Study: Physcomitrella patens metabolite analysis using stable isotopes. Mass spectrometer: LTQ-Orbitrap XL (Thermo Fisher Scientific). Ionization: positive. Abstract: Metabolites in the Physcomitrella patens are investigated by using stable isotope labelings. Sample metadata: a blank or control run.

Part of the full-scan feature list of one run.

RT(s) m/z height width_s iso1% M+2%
2998 575.105 9.0e3 168 - -
2998 576.411 8.7e3 86 - -
2998 744.526 7.5e3 47 - -
2998 865.267 7.3e3 26 - -
2998 460.363 6.8e3 21 - -
2998 324.202 6.4e3 44 - -
2998 400.342 6.2e3 31 - -
2998 648.468 6.1e3 42 - -
2998 584.328 6.1e3 37 - -
2998 188.642 6.0e3 44 - -
2998 103.956 5.7e3 29 - -
2998 670.489 5.6e3 26 - -
3001 425.215 8.2e3 26 - -
3001 676.463 5.8e3 10 - -
3001 417.248 5.7e3 24 - -
3004 510.291 1.4e4 373 - -
3004 188.128 1.3e4 10 - -
3004 514.374 1.0e4 573 - -
3004 624.359 8.7e3 136 - -
3004 474.379 8.5e3 359 - -
3004 618.348 8.0e3 357 - -
3004 153.091 6.0e3 21 - -
3004 188.644 4.9e3 31 - -
3004 699.596 4.8e3 24 - -
3006 544.312 6.1e3 26 - -
3006 488.271 5.9e3 16 - -
3006 374.290 5.7e3 29 - -
3006 728.494 5.6e3 34 - -
3009 616.369 6.4e3 45 - -
3014 502.374 1.3e4 437 - -
3014 356.316 9.4e3 39 - -
3014 510.328 6.3e3 39 - -
3017 141.091 1.2e4 1126 - -
3017 518.405 8.4e3 37 - -
3017 370.332 7.5e3 21 - -
3017 426.358 7.4e3 26 - -
3017 440.374 7.3e3 18 - -
3017 484.364 7.2e3 162 - -
3017 560.307 7.1e3 91 - -
3017 215.127 7.1e3 58 - -
3017 676.391 5.8e3 21 - -
3017 500.431 5.7e3 44 - -
3017 490.374 5.6e3 26 - -
3019 548.379 1.0e4 394 - -
3019 526.411 9.4e3 89 - -
3019 504.390 8.3e3 84 - -
3019 174.957 8.2e3 89 - -
3019 702.479 7.4e3 60 - -
3019 453.358 7.2e3 65 - -
3019 395.316 6.9e3 18 - -
3019 669.173 6.5e3 21 - -
3019 269.175 6.4e3 18 - -
3019 241.143 5.6e3 29 - -
3022 642.576 1.4e4 228 - -
3022 576.374 1.3e4 226 - -
3022 512.307 1.2e4 239 - -
3022 444.369 1.2e4 199 - -
3022 618.385 1.1e4 71 - -
3022 620.401 1.1e4 580 - -
3022 598.432 1.1e4 226 - -
3022 500.322 1.1e4 89 - -
3022 438.234 1.0e4 110 - -
3022 628.515 9.4e3 24 - -
3022 578.162 8.1e3 21 - -
3022 634.416 7.9e3 60 - -
3022 716.494 7.9e3 102 - -
3022 610.380 7.8e3 21 - -
3022 636.395 7.6e3 39 - -
3022 514.338 7.5e3 45 - -
3022 692.422 7.5e3 26 - -
3022 714.516 7.4e3 24 - -
3022 348.238 7.1e3 24 - -
3022 630.385 7.0e3 34 - -
3022 271.154 6.9e3 18 - -
3022 744.489 6.7e3 24 - -
3022 598.504 6.7e3 70 - -
3022 455.373 6.5e3 13 - -
3022 526.286 6.4e3 63 - -
3022 666.406 6.3e3 21 - -
3022 526.322 6.1e3 34 - -
3022 372.238 5.7e3 21 - -
3022 472.686 5.5e3 18 - -
3025 546.437 7.6e3 76 - -
3027 430.353 9.9e3 131 - -
3027 678.406 7.2e3 142 - -
3027 396.259 6.0e3 21 - -
3030 538.286 8.4e3 73 - -
3030 644.437 7.5e3 205 - -
3030 283.154 6.8e3 13 - -
3030 700.536 6.8e3 10 - -
3030 389.228 6.2e3 10 - -
3032 366.212 9.5e3 110 - -
3032 524.343 9.3e3 29 - -
3032 618.458 7.9e3 31 - -
3032 650.375 7.9e3 226 - -
3032 446.348 7.2e3 29 - -
3032 540.426 7.1e3 89 - -
3032 716.458 6.7e3 24 - -
3032 596.365 6.2e3 55 - -
3032 486.291 6.1e3 29 - -
3032 188.644 5.0e3 18 - -
3035 594.157 9.2e3 186 - -
3035 334.186 8.9e3 566 - -
3035 228.196 8.6e3 94 - -
3035 646.416 7.2e3 444 - -
3035 498.379 7.0e3 47 - -
3035 346.186 6.5e3 37 - -
3035 424.218 6.4e3 18 - -
3035 313.237 6.3e3 29 - -
3035 498.291 6.2e3 26 - -
3035 657.226 5.3e3 16 - -
3038 498.452 1.2e4 102 - -
3038 1001.287 8.1e3 16 - -
3038 416.301 6.8e3 29 - -
3038 574.468 5.9e3 26 - -
3040 544.348 1.3e4 78 - -
3040 660.468 1.3e4 150 - -
3040 614.426 1.2e4 234 - -
3040 646.453 1.2e4 247 - -
3040 516.426 1.1e4 343 - -
3040 612.447 1.1e4 89 - -
3040 580.369 1.1e4 175 - -
3040 500.322 9.7e3 34 - -
3040 494.260 9.6e3 128 - -
3040 586.395 9.4e3 380 - -
3040 663.454 9.4e3 60 - -
3040 596.328 9.0e3 52 - -
3040 512.395 9.0e3 212 - -
3040 188.623 8.9e3 168 - -
3040 188.632 8.5e3 247 - -
3040 646.380 8.3e3 24 - -
3040 130.159 8.2e3 31 - -
3040 358.223 8.0e3 45 - -
3040 394.207 7.9e3 87 - -
3040 550.286 7.8e3 21 - -
3040 188.616 7.6e3 50 - -
3040 188.617 7.5e3 24 - -
3040 304.175 7.3e3 42 - -
3040 485.287 7.2e3 31 - -
3040 341.196 7.0e3 58 - -
3040 542.317 6.5e3 31 - -
3040 576.302 6.5e3 26 - -
3040 428.249 6.1e3 21 - -
3040 418.207 6.1e3 18 - -
3043 631.191 1.2e4 265 - -
3046 664.390 8.2e3 284 - -
3046 461.275 5.0e3 24 - -
3051 414.358 1.4e4 68 - -
3051 298.082 1.4e4 13 - -
3051 472.291 9.7e3 323 - -
3051 417.285 8.1e3 47 - -
3051 715.592 5.3e3 29 - -
3053 149.045 1.4e4 10 - -
3053 743.192 8.3e3 121 - -
3056 398.239 1.1e4 183 - -
3056 482.260 1.0e4 284 - -
3056 273.170 5.8e3 16 - -
3059 686.484 1.0e4 133 - -
3059 406.207 9.9e3 220 - -
3059 470.260 9.7e3 257 - -
3059 546.291 8.7e3 26 - -
3059 558.312 7.2e3 26 - -
3059 791.249 7.2e3 32 - -
3059 720.417 6.9e3 24 - -
3061 658.525 6.2e3 21 - -
3064 560.416 1.2e4 254 - -
3064 574.395 1.1e4 417 - -
3064 450.233 1.0e4 257 - -
3064 554.317 9.0e3 48 - -
3064 341.196 8.5e3 78 - -
3064 578.389 8.2e3 34 - -
3064 548.380 7.7e3 24 - -
3064 560.307 7.7e3 24 - -
3064 446.348 7.6e3 37 - -
3064 690.478 7.5e3 16 - -
3064 532.275 7.0e3 45 - -
3064 598.343 6.3e3 44 - -
3064 502.265 6.2e3 21 - -
3066 560.452 8.4e3 120 - -
3066 500.270 8.3e3 16 - -
3066 632.401 8.0e3 532 - -
3066 700.499 7.8e3 97 - -
3069 685.187 1.3e4 142 - -
3069 500.431 6.8e3 19 - -
3069 359.207 6.5e3 45 - -
3072 552.302 9.2e3 266 - -
3072 698.520 8.6e3 34 - -
3072 325.201 6.9e3 115 - -
3072 367.303 6.6e3 16 - -
3074 376.197 9.9e3 318 - -
3074 481.425 8.8e3 131 - -
3074 955.864 7.7e3 76 - -
3074 542.317 7.6e3 21 - -
3077 718.510 8.8e3 34 - -
3077 728.495 5.3e3 19 - -
3082 649.124 1.4e4 136 - -
3082 546.400 1.2e4 212 - -
3082 364.197 1.1e4 207 - -
3082 636.359 1.1e4 298 - -
3082 574.359 1.1e4 633 - -
